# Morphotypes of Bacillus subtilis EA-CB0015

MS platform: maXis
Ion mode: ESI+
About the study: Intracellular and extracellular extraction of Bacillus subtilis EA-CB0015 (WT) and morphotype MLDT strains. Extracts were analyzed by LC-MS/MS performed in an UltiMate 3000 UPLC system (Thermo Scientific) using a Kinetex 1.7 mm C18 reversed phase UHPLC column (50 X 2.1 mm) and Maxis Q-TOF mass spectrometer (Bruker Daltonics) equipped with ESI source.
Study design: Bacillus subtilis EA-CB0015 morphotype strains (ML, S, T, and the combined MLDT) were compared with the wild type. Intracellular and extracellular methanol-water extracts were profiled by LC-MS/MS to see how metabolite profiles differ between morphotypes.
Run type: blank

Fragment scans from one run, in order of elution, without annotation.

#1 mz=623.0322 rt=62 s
m/z  intensity
204.975  4
269.934  4
287.947  5
289.942  7
290.928  5
291.939  4
292.923  4
329.958  5
331.951  11
333.949  5
349.964  4
351.960  8
353.954  5
373.962  4
393.968  22
395.967  5
413.976  16
415.971  14
455.985  19
457.982  8
475.993  24
477.989  39
478.985  4
540.006  100
541.008  12
558.016  32
559.026  4
623.032  94

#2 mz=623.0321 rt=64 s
m/z  intensity
269.936  4
289.942  7
291.937  4
329.959  4
331.952  9
333.944  4
351.959  8
352.942  4
353.953  4
393.969  24
395.964  4
413.975  13
415.971  16
455.989  21
457.982  7
475.993  22
477.988  39
478.989  4
540.006  100
541.007  13
558.017  35
623.031  97

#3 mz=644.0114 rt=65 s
m/z  intensity
188.981  6
225.967  6
248.976  8
282.082  6
286.897  7
380.822  7
413.869  7
435.790  7
470.321  10
495.954  7
518.004  6
582.014  13
602.021  45
603.021  7
604.027  10
620.008  6
637.961  6
644.009  100

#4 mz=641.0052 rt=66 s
m/z  intensity
138.988  9
269.934  10
455.985  8
517.999  16
521.988  10
562.025  8
582.027  10
582.079  8
601.903  14
602.026  100
602.931  8
603.026  38
622.051  8
637.993  14

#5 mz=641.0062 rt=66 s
m/z  intensity
264.079  5
332.219  6
400.746  4
473.958  6
538.030  7
540.009  9
582.013  5
601.866  5
602.024  100
603.028  11
641.011  4

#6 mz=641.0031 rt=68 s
m/z  intensity
350.887  6
384.994  6
399.044  6
558.008  7
582.005  9
602.022  100
603.043  12
617.916  7
621.981  6
622.023  14
641.004  19

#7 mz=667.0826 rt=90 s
m/z  intensity
312.874  5
331.223  7
331.954  5
411.983  5
474.910  5
477.991  5
540.010  11
602.018  13
622.029  100
623.034  11
624.020  6
657.986  6

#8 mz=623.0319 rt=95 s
m/z  intensity
125.995  4
269.934  5
287.947  4
289.944  7
290.926  4
291.937  5
309.950  4
329.956  4
331.953  11
333.946  4
351.958  11
353.953  5
391.975  4
393.970  24
395.964  4
411.980  4
413.976  17
415.972  15
455.986  20
457.984  8
475.992  23
477.988  42
478.990  5
540.006  100
541.008  11
558.017  35
559.019  4
623.032  88

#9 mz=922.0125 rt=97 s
m/z  intensity
222.948  2
484.465  2
565.850  2
602.057  2
622.020  3
644.031  3
659.995  2
677.923  2
677.978  2
790.021  3
922.014  100

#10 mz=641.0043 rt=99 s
m/z  intensity
139.005  6
181.080  5
207.159  8
290.978  7
350.940  7
393.973  6
417.946  6
456.007  7
459.995  6
517.984  5
538.016  9
558.016  7
582.024  14
602.024  100
603.022  22
604.035  9
637.961  8
641.012  13

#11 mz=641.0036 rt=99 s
m/z  intensity
245.890  6
261.053  6
265.946  5
328.860  5
390.968  5
501.983  5
521.980  6
539.999  6
555.835  5
582.018  14
582.996  5
601.962  9
602.023  100
603.031  23
608.986  5
621.939  5
622.024  5
637.995  5
640.998  7

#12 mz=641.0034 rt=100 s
m/z  intensity
186.014  7
250.805  7
274.921  5
285.167  6
289.918  7
292.868  6
331.214  5
391.978  6
393.970  5
455.974  5
517.995  6
529.128  5
540.005  6
541.029  6
562.011  14
582.020  8
599.899  5
601.968  10
602.023  100
603.024  15
603.978  6
622.032  7
633.003  5
637.957  6
638.012  6

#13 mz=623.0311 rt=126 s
m/z  intensity
125.993  4
269.935  5
287.946  4
289.941  8
290.925  4
291.936  5
309.947  4
311.945  4
329.955  4
331.951  11
351.958  8
353.952  4
373.962  4
391.972  4
393.968  23
395.964  4
413.975  14
415.970  17
455.986  19
457.981  7
475.991  26
477.987  36
478.987  4
540.004  100
541.006  13
558.016  34
559.017  4
623.031  89

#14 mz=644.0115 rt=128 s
m/z  intensity
188.991  9
297.919  5
310.995  6
349.959  7
402.759  5
456.967  5
468.841  5
517.998  7
521.992  5
539.028  6
539.997  6
562.007  7
582.006  9
602.024  100
603.011  12
604.025  5
617.969  5
619.963  6
622.042  6
644.014  56

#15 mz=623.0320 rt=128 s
m/z  intensity
125.994  4
269.937  5
287.947  4
289.942  8
290.927  4
291.936  4
311.948  4
329.958  4
331.953  10
333.948  5
351.959  8
353.955  5
391.972  4
393.970  20
413.977  14
415.971  12
455.984  21
457.984  6
475.993  22
477.989  39
478.986  5
540.005  100
541.008  11
558.017  34
559.019  4
623.033  96

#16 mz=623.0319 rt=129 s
m/z  intensity
287.948  4
289.941  8
290.925  4
291.937  5
329.955  6
331.952  10
333.950  4
351.959  8
353.952  4
373.965  4
393.969  21
395.965  5
413.975  13
415.972  13
455.985  17
457.984  7
475.992  21
477.987  40
478.988  5
540.005  98
541.009  13
558.017  33
559.021  4
623.031  100

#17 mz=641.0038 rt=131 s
m/z  intensity
227.955  6
274.010  4
348.920  5
353.960  5
373.963  6
393.972  4
494.842  5
496.991  5
517.995  7
539.991  8
562.005  6
582.024  16
602.020  100
603.031  21
615.954  4
623.059  6

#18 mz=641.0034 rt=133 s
m/z  intensity
138.991  6
206.949  6
271.959  6
327.867  7
331.946  6
394.941  6
508.874  6
517.991  14
538.026  9
540.005  7
564.824  7
580.039  6
581.997  8
601.920  11
602.020  100
603.030  23
637.970  10

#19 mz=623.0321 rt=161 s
m/z  intensity
269.937  3
287.947  4
289.941  7
290.928  3
291.939  5
311.946  3
329.959  5
331.953  10
333.949  5
351.957  9
352.943  3
353.956  5
373.961  3
393.970  24
395.966  4
413.976  13
415.971  13
455.987  21
457.985  6
475.993  24
477.989  38
478.986  5
540.005  100
541.008  11
558.016  32
623.032  87

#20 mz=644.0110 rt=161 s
m/z  intensity
125.993  6
167.022  6
185.027  7
185.950  6
265.973  8
308.943  8
308.979  7
333.946  6
352.022  6
384.745  5
401.904  5
406.834  6
414.959  7
518.004  15
521.998  6
538.022  8
540.010  7
542.013  10
561.999  5
582.018  22
601.983  17
602.029  100
603.042  14
617.982  11
622.024  8
637.974  8
640.963  6
644.017  42

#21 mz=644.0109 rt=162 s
m/z  intensity
193.773  6
246.981  7
248.924  7
250.935  6
288.935  8
311.821  6
401.240  8
455.974  15
502.711  5
518.004  16
518.996  5
538.032  7
540.016  7
542.009  8
562.002  8
582.017  10
602.024  100
603.029  21
619.954  7
622.060  8
637.975  9
639.960  11
641.002  8
644.010  72

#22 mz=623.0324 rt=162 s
m/z  intensity
269.935  4
289.944  6
290.927  4
291.936  4
329.956  4
331.952  10
333.954  4
351.959  8
352.947  3
353.955  3
373.964  5
393.970  20
395.966  4
413.978  14
415.975  13
455.987  19
457.982  6
475.995  21
477.989  37
478.991  4
540.007  90
541.007  10
558.016  30
623.031  100

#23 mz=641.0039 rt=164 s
m/z  intensity
232.913  4
299.007  6
333.947  5
455.987  6
461.924  5
516.947  4
539.806  4
539.997  5
558.038  4
582.016  8
602.027  100
603.027  29
637.961  6
640.996  7

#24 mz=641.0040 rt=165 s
m/z  intensity
124.000  4
251.001  8
324.994  5
329.113  5
377.258  5
455.858  5
487.792  5
498.007  6
518.005  12
538.014  9
539.633  5
539.951  5
540.002  5
582.000  9
601.945  7
602.020  100
603.019  27
604.032  4
617.987  4
619.966  5
637.905  5
637.980  7
641.009  8

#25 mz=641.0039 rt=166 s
m/z  intensity
276.988  5
406.762  5
417.905  5
455.988  13
456.984  5
459.983  5
477.990  12
518.003  11
582.003  10
601.927  6
602.023  100
603.048  12
617.978  5
622.027  6
637.939  6
641.012  9

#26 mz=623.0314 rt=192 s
m/z  intensity
125.994  4
269.937  4
274.932  4
287.947  5
289.942  8
291.938  4
329.956  5
331.952  12
333.948  5
349.961  4
351.959  10
353.953  5
373.964  4
391.970  4
393.969  23
395.963  5
413.976  17
415.971  14
455.985  20
457.981  8
475.992  23
477.988  44
478.988  6
540.005  100
541.009  13
558.016  38
559.018  5
623.031  90

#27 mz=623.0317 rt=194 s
m/z  intensity
125.994  4
287.946  4
289.943  9
290.925  5
291.937  4
311.947  3
329.956  5
331.953  12
333.949  4
351.960  9
352.943  3
353.956  5
373.964  4
391.974  3
393.970  24
395.964  4
413.977  15
415.970  16
455.987  20
457.981  7
475.992  24
477.989  42
478.989  4
540.006  100
541.010  13
558.017  34
559.019  5
623.032  85

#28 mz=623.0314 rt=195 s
m/z  intensity
269.937  4
274.934  4
287.947  5
289.943  8
290.928  4
291.937  5
311.944  4
329.957  4
331.954  14
333.951  4
351.958  9
353.956  5
373.966  4
391.975  4
393.970  22
395.965  4
413.977  15
415.973  14
455.986  22
457.985  6
475.993  23
477.988  42
478.981  4
540.006  100
541.008  12
558.016  37
559.018  4
623.033  88

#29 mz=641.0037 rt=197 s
m/z  intensity
132.080  5
207.957  5
221.075  8
222.890  5
233.027  7
354.931  6
391.977  6
457.091  5
502.578  6
540.008  14
582.008  8
602.021  100
602.795  6
603.036  13
622.054  8
635.912  6

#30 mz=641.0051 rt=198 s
m/z  intensity
419.110  5
518.013  9
540.005  10
547.944  5
562.018  5
582.012  6
582.140  5
601.911  8
602.024  100
603.026  19
622.048  7
637.979  7
641.000  11

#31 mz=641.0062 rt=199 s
m/z  intensity
158.090  5
290.922  4
312.898  5
341.008  5
414.959  7
484.987  5
517.995  4
521.994  4
538.012  7
539.187  4
540.004  8
544.354  5
562.011  12
582.031  7
602.023  100
602.938  6
603.024  22
604.034  6

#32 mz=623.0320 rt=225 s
m/z  intensity
125.995  4
269.936  6
287.949  4
289.941  7
290.927  4
311.949  4
329.956  4
331.953  12
333.947  4
349.961  4
351.958  10
352.942  4
353.954  5
391.972  4
393.968  24
395.965  5
413.976  14
415.971  14
455.985  21
457.982  6
475.993  25
477.988  39
478.985  5
540.005  100
541.009  12
558.016  38
559.020  4
623.033  89

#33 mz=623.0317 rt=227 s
m/z  intensity
125.994  4
269.935  5
274.930  4
287.947  5
289.942  8
329.958  4
331.953  12
333.947  5
349.961  4
351.958  10
352.942  4
353.953  5
373.963  5
393.969  27
395.963  4
413.976  15
415.972  15
455.986  20
457.983  7
475.994  23
477.989  38
478.988  5
494.005  4
540.005  100
541.008  11
558.018  33
559.018  4
623.033  88

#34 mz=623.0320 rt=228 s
m/z  intensity
125.994  4
269.936  3
287.947  4
289.941  7
290.928  5
291.935  4
309.950  3
329.957  4
331.952  14
333.948  4
351.960  9
352.942  4
353.957  5
393.969  22
395.964  5
411.977  4
413.975  17
415.972  14
455.987  22
457.984  6
475.994  25
477.988  41
478.985  5
540.006  100
541.010  10
558.018  33
559.016  4
623.032  89

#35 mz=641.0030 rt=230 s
m/z  intensity
289.951  7
541.030  7
581.999  7
601.949  7
602.021  100
602.999  6
603.033  10
604.039  5
633.030  5
641.007  6

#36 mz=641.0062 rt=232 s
m/z  intensity
129.108  5
179.018  5
261.027  4
302.957  5
431.011  5
455.973  6
519.999  5
538.007  7
582.019  22
602.027  100
603.018  8
603.052  8
637.980  5
640.997  9

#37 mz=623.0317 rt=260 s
m/z  intensity
125.995  4
245.937  4
269.935  5
287.947  4
289.944  7
290.927  4
291.937  4
329.958  4
331.952  9
333.947  4
351.958  10
353.955  5
373.963  5
393.967  23
395.964  4
411.981  4
413.976  17
415.971  16
455.985  21
457.980  6
475.993  25
477.988  43
478.984  5
540.005  100
541.009  10
558.015  33
559.017  4
623.031  85

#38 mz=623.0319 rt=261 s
m/z  intensity
125.993  5
204.976  4
269.936  5
287.949  5
289.941  7
290.926  3
291.936  4
329.958  4
331.951  11
351.959  9
352.943  4
353.954  5
373.961  4
391.974  4
393.969  24
395.966  4
413.975  16
415.971  15
455.984  20
457.985  6
475.993  24
477.988  38
478.984  4
540.006  100
541.008  12
558.017  35
623.032  96

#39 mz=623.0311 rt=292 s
m/z  intensity
245.936  4
269.936  4
274.930  4
287.945  5
289.941  6
290.928  5
291.938  5
311.946  4
329.957  5
331.952  13
333.947  5
351.960  10
353.953  5
373.963  5
393.969  22
395.962  5
413.975  15
415.971  14
455.986  20
457.981  7
475.992  25
477.987  44
478.988  4
540.004  100
541.007  10
558.017  36
559.019  4
623.030  90

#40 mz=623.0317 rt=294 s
m/z  intensity
269.936  4
287.946  4
289.944  6
291.938  4
329.957  4
331.953  11
333.949  4
351.958  8
352.943  3
353.954  4
393.970  22
395.963  5
413.974  13
415.972  12
455.986  20
457.981  6
475.991  24
477.987  42
478.985  6
540.005  100
541.006  10
558.016  31
559.023  4
623.031  90

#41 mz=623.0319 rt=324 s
m/z  intensity
125.993  4
245.935  4
269.937  4
287.946  6
289.942  7
290.927  5
291.936  5
309.950  4
311.946  4
331.954  13
333.946  5
351.958  10
353.954  6
373.963  4
393.968  23
395.967  5
413.974  18
415.970  15
455.985  21
457.980  6
475.991  28
477.988  38
478.983  6
540.005  100
541.009  11
558.017  35
559.019  5
623.032  84

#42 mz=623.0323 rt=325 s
m/z  intensity
269.939  4
287.947  5
289.944  6
290.928  5
291.939  4
292.922  3
309.952  4
311.947  4
331.954  15
333.945  4
351.960  8
352.944  4
353.950  5
373.962  4
393.970  25
395.968  4
413.977  18
415.972  17
455.987  22
457.983  6
475.992  23
477.987  41
478.988  4
540.005  100
541.008  13
558.018  35
559.018  4
623.033  85

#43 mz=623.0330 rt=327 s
m/z  intensity
204.974  4
269.937  4
287.947  5
289.943  9
290.925  4
291.939  5
329.956  5
331.954  12
333.948  5
349.964  4
351.959  10
352.943  5
353.956  5
373.964  5
391.973  4
393.969  24
395.963  4
413.974  17
415.970  16
455.985  22
457.983  7
475.992  26
477.988  42
478.987  4
540.006  100
541.007  12
558.017  31
623.032  83

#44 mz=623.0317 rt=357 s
m/z  intensity
125.993  4
204.973  4
245.936  4
269.938  7
287.948  4
289.942  8
290.929  4
291.938  5
329.955  4
331.953  13
333.949  4
351.961  10
353.952  4
373.961  4
393.967  26
395.963  6
413.975  15
415.973  13
455.986  23
457.980  4
475.990  20
477.987  39
478.982  4
540.004  100
541.009  13
558.015  34
559.015  5
623.032  83

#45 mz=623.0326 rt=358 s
m/z  intensity
125.994  5
269.938  6
287.949  6
289.943  9
290.925  6
291.938  5
292.922  4
309.948  5
311.948  4
329.958  6
331.953  12
351.960  10
353.951  6
393.969  23
395.964  4
411.983  4
413.976  17
415.971  16
455.986  23
457.980  8
475.994  25
477.989  41
478.988  4
540.007  100
541.009  12
558.017  33
559.021  4
623.032  83

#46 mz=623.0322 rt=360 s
m/z  intensity
125.994  4
245.937  4
269.935  4
287.949  4
289.943  8
290.928  5
291.936  4
309.953  3
311.946  5
329.955  4
331.951  15
351.958  10
353.956  5
373.964  4
391.974  4
393.969  25
395.967  5
413.975  18
415.971  15
455.988  21
457.980  7
475.993  22
477.990  37
478.988  4
540.006  100
541.009  16
558.017  38
623.033  86

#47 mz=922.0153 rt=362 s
m/z  intensity
303.218  3
315.111  3
333.207  3
365.935  3
374.776  3
499.125  3
504.757  4
589.993  3
635.475  3
677.979  6
755.035  3
790.004  6
922.009  100

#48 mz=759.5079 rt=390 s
m/z  intensity
135.078  6
172.951  5
195.002  100
197.014  6
247.925  6
292.002  6
341.244  7
407.181  6
430.244  7
443.243  6
455.271  6
565.519  12
566.531  11
695.989  6
759.502  5

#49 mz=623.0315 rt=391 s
m/z  intensity
125.995  4
245.935  3
269.936  5
287.945  4
289.945  7
290.927  5
292.924  4
329.957  4
331.952  13
333.948  4
351.958  11
352.946  4
353.956  4
393.968  23
395.964  6
413.973  15
415.972  13
455.985  23
456.991  3
457.982  9
475.993  25
477.987  37
478.986  5
540.005  100
541.007  12
558.016  32
559.018  4
623.031  84

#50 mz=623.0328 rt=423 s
m/z  intensity
125.994  4
204.973  4
274.930  5
287.944  4
289.943  10
290.929  5
291.938  5
311.945  4
329.957  4
331.952  15
333.949  4
351.956  10
353.954  5
393.969  21
395.960  4
413.975  16
415.971  16
455.985  22
457.985  6
475.992  24
477.001  4
477.989  38
478.988  5
540.005  100
541.008  12
558.016  35
559.018  4
623.032  82

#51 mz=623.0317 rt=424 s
m/z  intensity
125.996  4
245.938  4
269.934  4
287.948  5
289.942  7
290.927  6
291.940  4
309.949  5
329.958  4
331.952  13
333.947  5
349.960  4
351.959  8
353.952  6
373.963  5
393.968  26
395.963  4
413.976  16
415.971  14
455.987  19
457.978  4
475.992  25
477.988  41
478.986  5
540.006  100
541.007  12
558.016  36
623.031  85
